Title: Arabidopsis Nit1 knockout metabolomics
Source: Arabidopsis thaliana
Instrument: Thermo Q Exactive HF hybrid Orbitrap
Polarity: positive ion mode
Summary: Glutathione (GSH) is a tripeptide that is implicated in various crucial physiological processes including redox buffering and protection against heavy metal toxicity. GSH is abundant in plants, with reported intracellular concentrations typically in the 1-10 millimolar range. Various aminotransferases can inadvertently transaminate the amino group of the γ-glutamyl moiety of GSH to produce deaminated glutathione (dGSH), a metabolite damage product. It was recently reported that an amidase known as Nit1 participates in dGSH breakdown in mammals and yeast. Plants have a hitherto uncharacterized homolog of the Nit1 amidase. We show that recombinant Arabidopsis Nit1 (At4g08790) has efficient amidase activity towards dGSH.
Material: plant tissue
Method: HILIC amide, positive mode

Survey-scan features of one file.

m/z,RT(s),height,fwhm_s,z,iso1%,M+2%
384.1773,402,1.2e6,2,-,-,-
87.0919,402,1.1e6,14,-,-,-
158.1178,402,9.6e5,4,-,-,-
276.1381,403,4.0e6,2,-,-,-
267.1110,403,3.9e6,3,1,13,8
328.1872,403,7.3e6,2,1,15,-
366.1432,403,3.2e6,2,1,13,-
144.0789,403,1.8e6,3,-,-,-
385.1071,403,1.4e6,2,1,22,-
343.0430,403,9.9e5,2,-,-,-
223.0540,403,9.2e5,2,-,-,-
100.0759,404,6.2e6,4,-,-,-
112.8959,404,1.7e6,4,-,-,-
112.1122,404,1.0e6,2,-,-,-
181.0377,404,3.3e6,2,-,-,-
72.0809,404,8.5e5,9,-,-,-
113.1075,404,8.3e5,23,-,-,-
114.0916,405,7.1e6,3,1,6,-
129.1388,405,2.6e6,7,1,9,-
188.0709,405,2.5e6,2,1,11,-
205.0975,405,6.2e6,2,1,12,-
169.0740,405,3.0e6,3,1,6,8
321.0952,405,9.2e5,4,1,11,-
103.0544,405,8.6e5,2,-,-,-
243.0534,405,8.6e5,2,-,-,-
241.9984,406,7.0e6,2,1,9,14
380.2186,406,1.7e6,3,1,23,-
273.0487,406,1.0e6,3,-,-,-
325.9598,406,9.0e5,2,-,-,-
409.9213,406,8.5e5,2,-,-,-
247.0582,406,9.6e5,3,1,10,-
581.1639,407,1.0e6,2,1,27,-
560.2348,407,1.0e6,2,1,30,-
307.1989,407,8.6e5,2,-,-,-
299.1164,408,2.0e6,3,1,11,3
137.0633,409,2.0e6,3,1,5,-
163.0901,411,2.6e6,3,1,5,-
79.9898,411,9.9e5,6,-,-,-
443.0955,411,1.2e6,3,1,22,5
123.9280,413,2.0e6,4,-,-,-
208.0139,413,2.9e6,3,1,8,15
182.0581,413,2.3e6,3,1,10,10
400.1463,413,2.3e6,2,1,19,4
144.1021,413,1.7e6,3,1,5,-
238.0933,413,1.6e6,2,1,5,7
86.0965,413,1.5e6,3,-,-,-
556.0152,414,6.1e6,2,1,15,23
518.0592,414,2.6e6,2,1,16,20
242.0614,414,2.4e6,2,1,10,4
438.1023,414,1.4e6,2,1,20,12
639.9764,414,8.6e5,3,1,28,37
307.0793,415,5.9e6,2,1,10,-
626.6934,415,4.6e6,6,-,-,-
294.8435,415,4.1e6,8,-,-,-
710.6551,415,2.9e6,6,-,-,-
628.6916,415,2.7e6,7,1,8,28
712.6535,415,1.9e6,6,-,-,-
794.6164,415,1.7e6,6,-,-,-
462.7666,415,1.6e6,6,-,-,-
210.8825,415,1.4e6,7,-,-,-
546.7286,415,1.4e6,6,-,-,-
72.7102,415,1.4e6,8,-,-,-
878.5777,415,1.3e6,6,-,-,-
796.6148,415,1.2e6,6,1,28,-
880.5760,415,1.1e6,6,1,30,-
378.8050,415,1.0e6,6,-,-,-
72.7115,415,9.8e5,7,-,-,-
79.9898,416,1.7e6,7,-,-,-
207.8896,417,1.9e6,8,-,-,-
126.9209,417,1.4e6,9,-,-,-
240.0822,417,1.2e6,14,-,-,-
229.0662,417,1.0e6,2,-,-,-
234.1258,418,1.5e6,14,1,13,-
184.0196,418,1.4e6,15,1,6,6
201.0891,418,9.6e5,14,-,-,-
196.1809,419,4.6e6,2,1,10,-
146.0636,419,5.4e6,3,-,-,-
100.0758,419,5.0e6,2,-,-,-
88.0758,419,4.7e6,3,-,-,-
164.0741,419,1.2e6,1,-,-,-
150.0949,420,6.6e6,1,1,10,7
130.0864,420,2.5e6,2,1,9,14
188.0509,420,4.2e6,3,1,7,7
74.0966,420,3.4e6,5,-,-,-
147.0476,420,1.9e6,2,-,-,-
128.1402,421,1.1e6,3,-,-,-
291.2346,422,2.4e6,2,1,11,-
126.1368,422,2.1e6,3,-,-,-
474.1614,422,1.2e6,2,1,23,-
273.1216,422,9.5e5,2,-,-,-
88.0759,422,5.9e6,3,-,-,-
282.1781,422,3.2e6,3,1,8,-
222.1968,422,2.1e6,2,-,-,-
321.0951,422,1.5e6,3,1,15,-
86.0965,422,1.5e6,1,-,-,-
188.1107,422,1.4e6,35,1,15,-
217.1187,422,8.9e5,4,1,9,-
261.1562,423,1.5e6,4,1,6,-
118.0656,423,1.4e6,5,-,-,-
360.1659,423,9.0e5,2,1,17,-
113.1075,423,8.4e5,7,-,-,-
100.0759,424,5.9e6,17,-,-,-
128.1463,424,4.6e6,2,-,-,-
208.0140,424,2.7e6,3,1,7,14
171.1130,424,1.2e6,3,1,9,-
232.1199,424,9.3e5,11,-,-,-
133.1054,425,2.7e6,3,1,5,-
118.0653,425,1.4e6,9,1,10,-
87.0919,425,8.8e5,10,1,4,-
62.0604,426,6.5e6,1,-,-,-
194.1179,427,1.0e6,5,1,16,-
354.1189,428,4.6e6,3,1,18,3
392.0749,428,1.4e6,3,1,21,4
207.0655,428,1.0e6,3,1,11,-
321.0952,428,5.1e6,3,1,12,6
332.1345,428,2.5e6,6,1,16,-
131.1293,429,3.1e6,16,1,6,-
74.0966,429,3.8e6,9,-,-,-
130.0501,429,8.8e5,16,-,-,-
129.1216,430,5.6e6,3,1,6,2
208.1812,430,4.0e6,2,1,12,-
307.0795,430,1.1e6,3,1,13,-
74.0602,430,9.0e5,13,-,-,-
342.1415,430,3.1e6,2,1,12,-
335.0744,430,1.8e6,4,-,-,-
380.0973,430,1.5e6,2,1,19,7
396.1772,430,1.4e6,2,1,16,-
180.0882,430,1.2e6,2,-,-,-
84.0446,430,1.2e6,3,-,-,-
252.2074,431,2.4e6,3,1,15,-
62.0603,431,2.5e6,3,-,-,-
263.0532,432,5.7e6,4,1,10,7
325.1399,432,1.5e6,3,1,23,-
323.0567,432,1.8e6,2,1,11,9
576.2296,433,2.6e6,2,1,28,-
483.1142,433,1.2e6,3,1,16,-
84.0446,433,9.8e5,2,-,-,-
597.1589,433,8.8e5,2,1,31,-
74.0602,433,8.5e5,4,-,-,-
386.1308,433,4.6e6,3,1,16,7
224.0777,433,3.9e6,3,1,8,10
541.9997,433,1.2e6,3,1,22,34
504.0438,433,1.1e6,3,1,20,20
256.2023,434,1.5e6,2,1,14,-
146.0814,434,1.3e6,18,-,-,-
303.1934,434,1.1e6,2,1,15,-
74.0966,435,3.5e6,3,-,-,-
84.0446,435,1.0e6,2,-,-,-
282.1201,436,4.0e6,3,1,12,-
217.1186,436,2.1e6,3,1,12,-
215.0505,436,8.5e5,2,-,-,-
146.0636,436,7.6e6,18,-,-,-
176.0111,437,4.6e6,2,1,8,7
74.0965,437,3.7e6,4,-,-,-
101.0421,437,6.9e6,1,1,9,6
522.2011,437,2.4e6,3,1,21,-
158.0612,437,4.6e6,4,1,5,5
133.0320,437,3.1e6,4,-,-,-
439.2193,437,1.3e6,3,1,14,-
104.0530,437,1.0e6,3,-,-,-
118.0686,438,3.6e6,3,1,6,-
271.1512,438,3.1e6,2,1,14,11
123.0553,438,2.0e6,2,1,10,-
70.0653,439,4.5e6,2,1,5,-
305.1211,439,4.5e6,3,1,13,-
250.1475,439,7.6e6,3,1,10,4
88.0759,439,6.7e6,21,-,-,-
288.1039,439,4.5e6,2,-,-,-
100.0758,440,5.4e6,4,-,-,-
74.0966,440,3.9e6,2,-,-,-
118.0653,440,1.5e6,17,-,-,-
443.0957,440,4.5e6,3,1,20,5
427.1214,440,1.8e6,3,1,17,-
432.1870,441,2.1e6,2,1,25,-
225.0760,441,1.9e6,3,1,9,-
116.0708,441,1.6e6,6,-,-,-
134.0814,441,1.1e6,3,-,-,-
409.1112,441,5.6e6,3,1,21,4
309.0409,441,3.4e6,3,1,10,8
246.1340,441,3.1e6,8,1,13,-
244.2136,441,2.8e6,2,1,10,-
207.0655,441,8.2e5,3,-,-,-
263.0532,442,5.8e6,3,1,8,6
247.0792,442,1.5e6,3,1,10,-
141.0660,443,5.4e6,3,1,6,-
181.0586,443,5.2e6,3,1,6,-
197.0326,443,4.6e6,3,1,7,7
260.0535,443,4.5e6,16,-,-,-
175.1193,443,1.9e6,9,-,-,-
413.0486,444,3.8e6,3,1,17,10
375.0926,444,3.6e6,4,1,18,3
380.0779,444,3.6e6,3,1,16,10
284.0899,444,3.2e6,5,1,10,-
397.0748,444,1.6e6,4,1,18,-
268.1160,444,1.4e6,6,1,12,-
364.1040,444,1.3e6,3,1,18,-
379.0827,444,1.1e6,4,-,-,-
248.0323,444,8.9e5,3,-,-,-
127.0392,444,8.8e5,11,-,-,-
253.0588,445,5.0e6,3,1,8,7
